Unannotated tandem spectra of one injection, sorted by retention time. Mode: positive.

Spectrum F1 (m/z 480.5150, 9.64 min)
141.1126 12
256.2646 16
257.2992 10
268.2676 10
299.0599 7
325.3267 7
363.1833 7
445.8087 8
465.3733 9
480.5143 100

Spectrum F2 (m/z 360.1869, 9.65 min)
75.0880 2
105.0340 28
106.0352 3
122.9815 1
163.0750 100
164.0784 14
225.1465 1
241.2156 1
243.1279 1
325.2621 1

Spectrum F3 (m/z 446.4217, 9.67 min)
145.1228 4
163.1320 3
311.2929 100
311.8373 3
312.2975 25
313.3049 5
381.1224 2
389.8203 3
429.3902 11
430.3868 4

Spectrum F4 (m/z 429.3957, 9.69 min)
123.9359 7
151.1200 6
167.1842 6
231.1078 7
278.0141 7
309.2703 7
311.2943 100
312.2982 35
365.1375 7
427.2981 14

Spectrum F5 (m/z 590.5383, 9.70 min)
110.1422 11
227.1992 28
241.2194 19
255.2301 100
256.2409 37
283.2655 55
284.2673 21
335.8761 12
570.5097 12
590.5360 42

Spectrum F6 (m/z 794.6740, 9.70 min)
227.2020 25
233.1679 12
242.9418 11
269.2466 100
270.2501 24
311.2947 17
365.1359 18
451.3703 23
791.6752 21
794.6728 93

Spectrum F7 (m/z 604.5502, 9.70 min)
213.1859 13
255.2315 100
309.2823 21
310.2716 14
365.1378 27
600.1107 12
600.4335 15
602.4730 12
602.9731 18
604.5483 44

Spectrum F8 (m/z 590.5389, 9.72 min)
173.1473 7
227.1995 20
229.1985 8
255.2305 100
256.2332 10
283.2610 28
285.2721 9
323.3071 7
423.1844 7
590.5320 15

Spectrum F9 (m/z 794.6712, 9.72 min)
123.9426 10
227.2007 18
228.2041 13
255.2366 13
269.2476 64
365.1330 16
790.6824 12
791.6851 14
792.6986 11
794.6736 100

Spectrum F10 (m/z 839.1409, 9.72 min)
115.1122 17
133.0855 11
173.1517 29
215.1604 9
227.2058 15
269.2469 100
270.2502 22
415.2497 10
835.5917 16
839.1373 96

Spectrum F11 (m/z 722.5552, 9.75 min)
173.1539 11
231.1957 7
281.2464 15
282.2502 6
283.2616 17
714.5369 7
718.6172 9
719.6209 21
720.6263 16
722.5508 100

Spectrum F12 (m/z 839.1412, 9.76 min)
115.1098 13
117.0929 10
173.1519 22
175.1289 15
227.1966 12
261.2086 8
269.2469 76
270.2555 23
311.2290 9
839.1367 100

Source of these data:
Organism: Homo sapiens
Acquired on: maXis
Study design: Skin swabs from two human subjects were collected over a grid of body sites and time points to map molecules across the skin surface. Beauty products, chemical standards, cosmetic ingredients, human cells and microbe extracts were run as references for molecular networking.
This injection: material: skin swab
Title: Topobiographical molecular analysis of human skin
